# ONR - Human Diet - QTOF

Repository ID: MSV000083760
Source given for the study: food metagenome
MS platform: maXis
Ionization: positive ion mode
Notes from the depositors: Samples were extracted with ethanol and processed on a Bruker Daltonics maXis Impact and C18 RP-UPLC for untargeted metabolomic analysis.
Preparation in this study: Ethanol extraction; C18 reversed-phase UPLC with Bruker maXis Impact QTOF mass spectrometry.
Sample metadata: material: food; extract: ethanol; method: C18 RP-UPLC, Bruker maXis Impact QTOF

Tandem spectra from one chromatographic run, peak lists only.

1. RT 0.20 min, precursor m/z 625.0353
M/Z: 623.032, 622.029, 558.017, 541.010, 540.005, 477.990, 475.994, 455.988, 413.977, 393.971
Rel. Int.: 177, 999, 36, 17, 114, 43, 26, 19, 17, 27

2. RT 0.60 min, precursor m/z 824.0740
M/Z: 645.006, 644.010, 622.033, 365.109, 205.067, 204.056, 203.119, 203.054, 201.074, 186.092
Rel. Int.: 70, 447, 47, 44, 227, 108, 155, 999, 164, 92

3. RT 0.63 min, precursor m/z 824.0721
M/Z: 645.014, 644.011, 205.067, 204.055, 203.118, 203.053, 202.069, 201.074, 186.091, 174.093
Rel. Int.: 83, 331, 154, 47, 292, 999, 48, 103, 231, 66

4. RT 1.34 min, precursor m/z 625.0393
M/Z: 623.032, 622.029, 558.017, 541.007, 540.006, 477.990, 475.993, 455.988, 415.972, 393.970
Rel. Int.: 182, 999, 37, 18, 109, 42, 25, 23, 15, 24

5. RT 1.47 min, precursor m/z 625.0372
M/Z: 623.032, 622.029, 558.017, 541.009, 540.007, 477.990, 475.995, 455.987, 413.977, 393.971
Rel. Int.: 175, 999, 33, 14, 107, 42, 26, 22, 16, 25

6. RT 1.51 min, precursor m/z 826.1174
M/Z: 644.011, 624.027, 623.032, 622.030, 249.062, 206.102, 205.099, 203.053, 189.075, 188.070
Rel. Int.: 130, 27, 249, 999, 38, 36, 158, 181, 71, 353

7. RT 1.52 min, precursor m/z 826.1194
M/Z: 644.011, 623.031, 622.028, 249.062, 205.097, 203.139, 203.054, 189.076, 188.071, 146.061
Rel. Int.: 45, 144, 999, 23, 150, 29, 103, 65, 304, 49

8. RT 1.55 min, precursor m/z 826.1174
M/Z: 644.010, 624.041, 623.040, 622.029, 205.097, 203.052, 189.073, 188.071, 146.060
Rel. Int.: 109, 52, 85, 999, 180, 100, 39, 384, 26

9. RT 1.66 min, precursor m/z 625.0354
M/Z: 623.032, 622.029, 558.016, 540.006, 477.989, 475.995, 455.987, 415.973, 393.971, 331.953
Rel. Int.: 180, 999, 36, 114, 39, 26, 21, 15, 20, 15

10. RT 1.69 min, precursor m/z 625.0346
M/Z: 623.032, 622.029, 558.016, 541.006, 540.006, 477.990, 475.993, 455.988, 415.975, 393.971
Rel. Int.: 175, 999, 33, 16, 108, 38, 26, 22, 16, 24

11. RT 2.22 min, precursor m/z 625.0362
M/Z: 623.032, 622.029, 558.016, 541.010, 540.005, 477.989, 475.993, 455.989, 413.978, 393.971
Rel. Int.: 174, 999, 37, 16, 102, 45, 22, 21, 17, 23

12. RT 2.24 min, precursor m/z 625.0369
M/Z: 623.032, 622.029, 558.016, 540.006, 477.990, 475.993, 455.988, 415.973, 413.978, 393.971
Rel. Int.: 176, 999, 33, 112, 45, 25, 22, 16, 17, 26

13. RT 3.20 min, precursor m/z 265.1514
M/Z: 222.112, 178.059, 177.054, 149.060, 146.032, 145.028, 123.043, 120.080, 117.034, 89.039
Rel. Int.: 85, 84, 999, 211, 98, 873, 213, 115, 262, 53

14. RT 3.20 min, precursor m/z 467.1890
M/Z: 467.188, 449.180, 305.061
Rel. Int.: 999, 145, 39

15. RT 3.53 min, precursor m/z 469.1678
M/Z: 469.167, 409.192, 301.073, 140.070, 110.074
Rel. Int.: 999, 62, 144, 53, 65

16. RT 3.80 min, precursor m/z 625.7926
M/Z: 624.033, 623.032, 622.030, 617.790, 617.289, 616.787, 541.009, 540.007, 536.263, 535.762
Rel. Int.: 159, 999, 505, 120, 326, 420, 99, 114, 159, 291

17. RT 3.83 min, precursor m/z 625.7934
M/Z: 624.034, 623.031, 622.028, 559.017, 558.016, 541.010, 540.006, 477.990, 475.992, 393.972
Rel. Int.: 182, 999, 534, 41, 32, 96, 102, 55, 40, 39

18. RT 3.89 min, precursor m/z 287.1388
M/Z: 270.131, 269.128, 267.111, 251.119, 226.106, 225.102, 223.084, 213.102, 185.071, 144.080
Rel. Int.: 203, 999, 101, 152, 100, 386, 117, 173, 122, 101

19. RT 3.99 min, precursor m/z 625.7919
M/Z: 624.033, 623.031, 622.028, 617.289, 616.788, 541.011, 540.007, 536.262, 535.759, 477.992
Rel. Int.: 189, 999, 527, 162, 219, 101, 108, 89, 153, 75

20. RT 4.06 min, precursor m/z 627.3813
M/Z: 627.386, 625.032, 624.032, 617.288, 616.780, 616.275, 615.774, 542.012, 536.262, 535.755
Rel. Int.: 79, 201, 999, 138, 249, 132, 123, 169, 126, 105

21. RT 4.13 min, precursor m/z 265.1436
M/Z: 248.094, 247.087, 235.089, 219.094, 208.096, 207.090, 206.084, 205.077, 185.072, 167.060
Rel. Int.: 87, 378, 105, 222, 54, 272, 999, 40, 78, 134

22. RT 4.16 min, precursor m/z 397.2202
M/Z: 397.218, 238.192, 133.970, 112.087, 95.061
Rel. Int.: 999, 219, 45, 123, 52

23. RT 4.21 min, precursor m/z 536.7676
M/Z: 529.767, 529.268, 528.766, 528.266, 527.763, 461.744, 414.337, 145.048, 112.075, 84.081
Rel. Int.: 14, 46, 207, 654, 999, 14, 45, 15, 77, 23

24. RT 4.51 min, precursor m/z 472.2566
M/Z: 472.258, 469.244, 294.096, 271.064, 89.058
Rel. Int.: 999, 78, 60, 142, 54

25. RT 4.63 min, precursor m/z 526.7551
M/Z: 519.248, 518.750, 133.085
Rel. Int.: 593, 886, 999

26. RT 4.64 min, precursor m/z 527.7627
M/Z: 527.762, 519.272, 518.754, 457.211, 456.198, 254.900, 253.195, 145.050, 89.055
Rel. Int.: 999, 65, 80, 34, 52, 35, 50, 38, 46

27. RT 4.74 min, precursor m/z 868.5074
M/Z: 868.506, 135.003
Rel. Int.: 999, 15

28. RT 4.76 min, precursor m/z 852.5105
M/Z: 852.511, 850.501, 135.007
Rel. Int.: 999, 23, 7

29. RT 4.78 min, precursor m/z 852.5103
M/Z: 852.513, 622.026, 233.075
Rel. Int.: 999, 57, 45

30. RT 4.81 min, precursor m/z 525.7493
M/Z: 525.748, 459.728, 444.727, 410.306
Rel. Int.: 999, 68, 29, 34

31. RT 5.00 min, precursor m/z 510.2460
M/Z: 492.235, 431.178, 365.056, 352.219, 351.219, 278.183, 277.180, 249.185, 203.179, 137.060
Rel. Int.: 83, 133, 77, 82, 306, 76, 999, 196, 114, 245

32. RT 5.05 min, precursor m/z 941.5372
M/Z: 941.535, 730.377, 441.310, 421.173, 292.130, 231.171, 211.144, 197.128, 181.097, 136.075
Rel. Int.: 703, 217, 306, 707, 999, 233, 318, 279, 440, 680

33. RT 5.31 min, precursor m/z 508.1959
M/Z: 435.162, 434.161, 313.126, 312.122, 298.103, 164.069, 137.058, 131.048, 107.049, 103.052
Rel. Int.: 34, 176, 198, 999, 56, 223, 42, 56, 37, 61

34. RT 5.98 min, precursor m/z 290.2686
M/Z: 290.268, 243.247, 242.248, 118.085, 88.077
Rel. Int.: 375, 64, 999, 64, 251

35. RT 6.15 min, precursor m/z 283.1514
M/Z: 202.060, 201.055, 173.058, 171.044, 145.068, 143.050, 135.043, 115.054, 112.990
Rel. Int.: 42, 999, 54, 170, 55, 130, 192, 154, 34

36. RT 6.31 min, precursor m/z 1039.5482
M/Z: 567.404, 424.366, 423.363, 405.350, 217.192, 205.192, 145.047, 141.019, 127.036, 85.028
Rel. Int.: 158, 221, 999, 222, 92, 101, 160, 79, 97, 101

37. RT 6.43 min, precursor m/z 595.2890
M/Z: 437.195, 336.262, 335.258, 261.220, 173.021, 155.010, 121.101, 98.983, 95.087, 93.071
Rel. Int.: 78, 201, 999, 128, 55, 129, 70, 78, 61, 51

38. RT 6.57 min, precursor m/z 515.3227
M/Z: 513.355, 472.184, 471.180, 459.188, 454.179, 453.169, 261.220, 184.074, 147.116, 86.096
Rel. Int.: 187, 88, 231, 213, 76, 110, 69, 999, 72, 67

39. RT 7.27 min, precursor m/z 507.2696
M/Z: 507.270, 446.276, 445.270, 314.276, 313.275, 195.004, 184.072, 176.992, 140.068, 104.107
Rel. Int.: 982, 205, 357, 276, 866, 999, 315, 681, 608, 203

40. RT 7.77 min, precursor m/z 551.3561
M/Z: 551.358, 345.231, 184.073, 82.943
Rel. Int.: 999, 43, 115, 40

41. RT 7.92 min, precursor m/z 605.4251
M/Z: 605.424, 375.255, 184.073, 135.005
Rel. Int.: 999, 58, 191, 46

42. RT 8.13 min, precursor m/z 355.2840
M/Z: 355.281, 337.270, 263.238, 245.227, 147.118, 133.101, 121.101, 109.102, 95.085, 81.070
Rel. Int.: 516, 366, 476, 647, 437, 374, 590, 778, 999, 633

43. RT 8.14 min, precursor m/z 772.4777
M/Z: 631.456, 614.447, 613.448, 337.276, 320.220, 306.280, 278.184, 277.181, 184.074, 137.059
Rel. Int.: 268, 242, 706, 231, 145, 281, 219, 999, 793, 217

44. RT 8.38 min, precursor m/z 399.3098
M/Z: 399.308, 312.298, 311.294
Rel. Int.: 457, 179, 999

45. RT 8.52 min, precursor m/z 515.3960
M/Z: 387.242, 350.760, 350.258, 331.216, 313.206, 295.195, 231.143, 223.049, 131.002, 112.028
Rel. Int.: 430, 568, 999, 408, 258, 288, 555, 418, 155, 363

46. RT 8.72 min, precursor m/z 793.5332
M/Z: 605.552, 440.306, 439.303, 437.239, 437.192, 379.281, 185.078, 184.074, 82.945, 80.948
Rel. Int.: 105, 175, 784, 178, 331, 310, 165, 999, 113, 514

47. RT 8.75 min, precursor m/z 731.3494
M/Z: 497.317, 438.290, 437.284, 409.298, 383.314, 379.283, 341.306, 213.039, 184.074, 111.117
Rel. Int.: 47, 44, 167, 47, 90, 193, 104, 80, 999, 59

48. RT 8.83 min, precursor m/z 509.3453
M/Z: 509.346, 455.336, 283.263, 256.263, 195.003, 80.949
Rel. Int.: 999, 85, 129, 103, 24, 24

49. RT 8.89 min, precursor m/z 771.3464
M/Z: 771.342, 537.310, 477.287, 459.271, 437.289, 347.291, 341.301, 306.277, 184.073, 150.998
Rel. Int.: 435, 73, 111, 62, 71, 64, 56, 81, 999, 58

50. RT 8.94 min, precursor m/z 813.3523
M/Z: 813.352, 580.317, 579.314, 519.293, 477.284, 459.272, 437.291, 257.027, 184.073, 151.000
Rel. Int.: 510, 165, 440, 252, 369, 358, 168, 142, 999, 396

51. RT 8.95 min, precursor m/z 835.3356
M/Z: 835.328, 833.559, 652.600, 619.312, 602.301, 601.295, 279.009, 184.073, 158.966, 104.994
Rel. Int.: 446, 999, 104, 223, 177, 324, 261, 276, 117, 87

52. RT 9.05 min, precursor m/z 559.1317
M/Z: 559.131, 437.288, 409.294, 383.316, 357.067, 341.304, 267.269, 226.045, 223.064, 213.043
Rel. Int.: 999, 116, 80, 70, 53, 113, 52, 40, 41, 41

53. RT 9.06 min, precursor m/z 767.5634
M/Z: 626.524, 625.524, 397.283, 396.281, 395.277, 395.217, 341.310, 339.293, 184.072
Rel. Int.: 30, 49, 27, 277, 999, 12, 12, 12, 105

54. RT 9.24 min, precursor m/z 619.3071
M/Z: 558.015, 540.006, 477.989, 475.993, 455.991, 415.973, 413.979, 393.971, 351.962, 331.955
Rel. Int.: 310, 999, 325, 170, 157, 122, 113, 162, 71, 94

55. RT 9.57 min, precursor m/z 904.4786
M/Z: 904.477, 768.489, 760.477, 604.537, 603.537, 306.983, 305.980, 303.989, 289.985, 184.073
Rel. Int.: 379, 45, 44, 105, 305, 116, 999, 89, 44, 71

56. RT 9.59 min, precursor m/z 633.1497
M/Z: 633.150, 383.313, 357.070, 356.072, 355.074, 301.063, 287.006, 285.012, 225.059, 223.063
Rel. Int.: 999, 28, 75, 42, 42, 25, 27, 26, 35, 42

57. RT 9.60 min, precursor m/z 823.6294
M/Z: 687.636, 685.611, 661.313, 645.489, 425.315, 424.314, 423.308, 305.980, 185.074, 184.073
Rel. Int.: 23, 60, 30, 19, 40, 278, 999, 62, 29, 377

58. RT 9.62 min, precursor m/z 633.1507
M/Z: 633.150, 383.321, 358.067, 357.067, 356.072, 355.070, 225.054, 223.065, 207.033, 184.075
Rel. Int.: 999, 29, 35, 122, 52, 73, 45, 46, 39, 44

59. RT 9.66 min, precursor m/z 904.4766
M/Z: 904.478, 902.487, 604.538, 603.535, 306.982, 305.981, 303.986, 289.985, 220.038, 216.920
Rel. Int.: 556, 63, 122, 303, 179, 999, 51, 61, 63, 41

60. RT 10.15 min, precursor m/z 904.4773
M/Z: 904.477, 738.534, 604.546, 603.537, 602.246, 600.505, 599.506, 306.983, 305.981, 303.988
Rel. Int.: 468, 56, 55, 155, 93, 74, 135, 143, 999, 94

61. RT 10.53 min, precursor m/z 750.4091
M/Z: 712.385, 711.383, 710.385, 709.380, 611.544, 390.307, 389.305, 387.292, 364.264, 184.074
Rel. Int.: 194, 565, 480, 999, 89, 61, 348, 99, 65, 440

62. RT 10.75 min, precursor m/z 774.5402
M/Z: 774.545, 732.505, 731.497, 630.537, 385.275, 337.276, 279.268, 184.074, 164.009, 120.966
Rel. Int.: 361, 109, 326, 106, 149, 154, 93, 999, 232, 150

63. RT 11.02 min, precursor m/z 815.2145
M/Z: 357.070, 356.073, 355.071, 299.063, 285.009, 281.051, 239.095, 221.084, 184.072, 149.044
Rel. Int.: 212, 368, 999, 667, 211, 405, 334, 240, 309, 203

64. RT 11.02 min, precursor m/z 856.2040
M/Z: 856.207, 430.092, 373.098, 372.101, 371.101, 361.024, 357.068, 356.071, 355.069, 299.062
Rel. Int.: 999, 148, 189, 156, 147, 195, 575, 436, 454, 199

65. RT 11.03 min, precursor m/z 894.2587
M/Z: 429.086, 371.102, 359.032, 357.069, 356.073, 355.070, 341.018, 299.063, 281.050, 239.096
Rel. Int.: 235, 229, 262, 286, 307, 999, 176, 258, 153, 155

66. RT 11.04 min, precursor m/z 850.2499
M/Z: 429.084, 371.103, 359.028, 357.068, 356.069, 355.072, 341.020, 299.063, 285.009, 223.063
Rel. Int.: 259, 422, 351, 206, 423, 999, 212, 512, 204, 178

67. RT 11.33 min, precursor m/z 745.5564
M/Z: 709.390, 605.544, 604.539, 603.536, 334.309, 308.286, 307.282, 306.279, 184.074, 95.087
Rel. Int.: 94, 160, 644, 999, 54, 75, 295, 240, 189, 71

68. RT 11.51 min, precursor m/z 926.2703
M/Z: 430.088, 429.089, 371.102, 359.029, 357.070, 356.072, 355.070, 341.018, 299.063, 281.054
Rel. Int.: 174, 338, 334, 258, 203, 490, 999, 180, 217, 190

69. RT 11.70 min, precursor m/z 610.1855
M/Z: 400.984, 356.071, 355.070, 299.061, 285.009, 281.049, 267.000, 239.096, 221.084, 149.047
Rel. Int.: 173, 273, 999, 320, 266, 158, 162, 292, 271, 168

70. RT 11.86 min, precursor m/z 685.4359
M/Z: 685.436
Rel. Int.: 999

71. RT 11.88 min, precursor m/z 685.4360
M/Z: 685.436
Rel. Int.: 999

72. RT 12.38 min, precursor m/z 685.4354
M/Z: 685.438, 683.432, 431.085, 429.092, 359.032, 355.067, 255.118, 221.085, 197.078, 115.964
Rel. Int.: 999, 53, 41, 94, 78, 47, 46, 49, 45, 40

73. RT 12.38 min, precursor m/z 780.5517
M/Z: 780.558, 722.479, 721.482, 598.490, 597.485, 577.503, 576.511, 575.500, 184.075, 146.982
Rel. Int.: 716, 362, 579, 447, 647, 83, 64, 256, 199, 999

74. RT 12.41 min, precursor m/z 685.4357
M/Z: 685.435, 683.604, 158.964
Rel. Int.: 999, 35, 34

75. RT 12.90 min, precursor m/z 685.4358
M/Z: 685.436, 683.435, 617.508, 353.191, 253.103, 197.078, 193.082
Rel. Int.: 999, 46, 43, 43, 43, 57, 60

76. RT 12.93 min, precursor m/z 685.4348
M/Z: 685.437, 295.120, 158.967
Rel. Int.: 999, 50, 41

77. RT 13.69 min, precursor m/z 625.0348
M/Z: 623.031, 622.029, 558.017, 541.008, 540.006, 477.989, 475.995, 455.988, 413.978, 393.972
Rel. Int.: 183, 999, 39, 15, 112, 41, 22, 24, 14, 21

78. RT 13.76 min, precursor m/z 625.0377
M/Z: 623.032, 622.029, 558.017, 541.008, 540.006, 477.990, 475.993, 455.989, 415.971, 393.971
Rel. Int.: 174, 999, 33, 17, 112, 42, 22, 20, 16, 24

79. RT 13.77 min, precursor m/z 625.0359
M/Z: 623.031, 622.029, 558.016, 541.008, 540.006, 477.991, 475.993, 455.989, 413.978, 393.970
Rel. Int.: 186, 999, 37, 16, 114, 46, 28, 20, 17, 26
